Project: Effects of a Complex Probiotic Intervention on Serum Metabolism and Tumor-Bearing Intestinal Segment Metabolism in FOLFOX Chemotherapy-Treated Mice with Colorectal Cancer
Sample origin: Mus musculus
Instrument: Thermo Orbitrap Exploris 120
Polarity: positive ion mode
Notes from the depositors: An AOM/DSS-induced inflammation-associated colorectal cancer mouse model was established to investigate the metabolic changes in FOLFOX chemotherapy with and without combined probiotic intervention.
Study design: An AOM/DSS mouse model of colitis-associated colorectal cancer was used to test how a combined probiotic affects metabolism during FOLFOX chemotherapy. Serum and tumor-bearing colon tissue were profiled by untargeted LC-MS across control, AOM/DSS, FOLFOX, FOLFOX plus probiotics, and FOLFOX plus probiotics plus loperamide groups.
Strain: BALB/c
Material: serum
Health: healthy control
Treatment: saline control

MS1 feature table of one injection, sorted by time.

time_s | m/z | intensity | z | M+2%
297 | 874.538 | 1.7e5 | - | -
297 | 971.818 | 1.7e5 | - | -
297 | 272.018 | 1.6e5 | - | -
297 | 1038.771 | 8.9e4 | - | -
297 | 391.961 | 8.0e4 | - | -
297 | 1098.289 | 7.9e4 | - | -
297 | 185.069 | 7.7e4 | - | -
297 | 1038.521 | 7.2e4 | - | -
298 | 1090.792 | 2.2e5 | - | -
298 | 971.263 | 1.0e5 | - | -
298 | 969.593 | 1.0e5 | - | -
298 | 874.838 | 8.5e4 | - | -
298 | 969.485 | 7.6e4 | - | -
298 | 1092.545 | 2.2e5 | - | -
298 | 1093.418 | 2.2e5 | - | -
298 | 876.341 | 1.9e5 | - | -
298 | 876.539 | 1.6e5 | - | -
298 | 1094.540 | 6.8e4 | - | -
299 | 175.127 | 5.6e5 | - | -
299 | 175.129 | 5.6e5 | - | -
299 | 876.240 | 2.3e5 | - | -
299 | 876.441 | 2.0e5 | - | -
299 | 319.161 | 1.9e5 | - | -
299 | 147.119 | 1.4e5 | - | -
299 | 973.599 | 1.2e5 | - | -
300 | 129.102 | 3.1e5 | - | -
300 | 131.090 | 2.3e5 | - | -
300 | 971.930 | 1.4e5 | - | -
300 | 147.121 | 1.1e5 | - | -
300 | 175.151 | 8.7e4 | - | -
300 | 175.091 | 7.4e4 | - | -
300 | 1039.147 | 7.1e4 | - | -
300 | 161.129 | 2.3e6 | 1 | 2
300 | 357.250 | 5.3e5 | 1 | -
301 | 208.156 | 1.9e5 | - | -
301 | 188.176 | 8.9e4 | - | -
301 | 175.177 | 6.8e4 | - | -
303 | 971.708 | 2.2e5 | - | -
303 | 874.839 | 1.1e5 | - | -
303 | 972.039 | 1.2e5 | - | -
303 | 874.738 | 1.2e5 | - | -
304 | 175.132 | 4.0e5 | - | -
304 | 175.135 | 1.6e5 | - | -
304 | 369.250 | 1.4e5 | - | -
305 | 175.143 | 6.1e5 | 1 | -
305 | 175.101 | 8.6e4 | - | -
306 | 309.166 | 1.2e6 | 1 | -
306 | 151.626 | 2.7e5 | 2 | -
306 | 973.930 | 1.2e5 | - | -
307 | 156.085 | 1.0e5 | - | -
308 | 298.187 | 2.9e5 | - | -
308 | 228.090 | 8.7e4 | - | -
309 | 290.269 | 1.2e5 | - | -
309 | 197.989 | 9.7e4 | - | -
312 | 83.060 | 1.2e6 | - | -
313 | 250.178 | 1.1e5 | - | -
313 | 156.068 | 9.9e4 | - | -
314 | 206.152 | 1.1e5 | - | -
314 | 301.141 | 1.1e5 | 1 | -
315 | 202.180 | 1.2e5 | - | -
315 | 191.154 | 7.4e4 | - | -
316 | 99.092 | 1.1e5 | - | -
316 | 165.139 | 6.8e4 | - | -
319 | 177.139 | 8.3e4 | - | -
320 | 120.081 | 1.5e5 | - | -
320 | 151.123 | 6.9e4 | - | -
320 | 122.081 | 8.8e5 | - | -
320 | 146.081 | 1.9e5 | - | -
320 | 175.111 | 1.4e5 | - | -
320 | 127.098 | 8.1e4 | - | -
325 | 130.159 | 4.6e5 | 1 | -
326 | 246.197 | 8.3e4 | - | -
328 | 260.212 | 9.5e4 | - | -
336 | 250.988 | 1.0e5 | - | -
340 | 83.061 | 6.1e5 | - | -
341 | 338.342 | 2.3e5 | - | -
341 | 647.460 | 1.2e5 | 1 | -
359 | 74.097 | 1.7e6 | - | -
359 | 102.128 | 8.1e5 | - | -
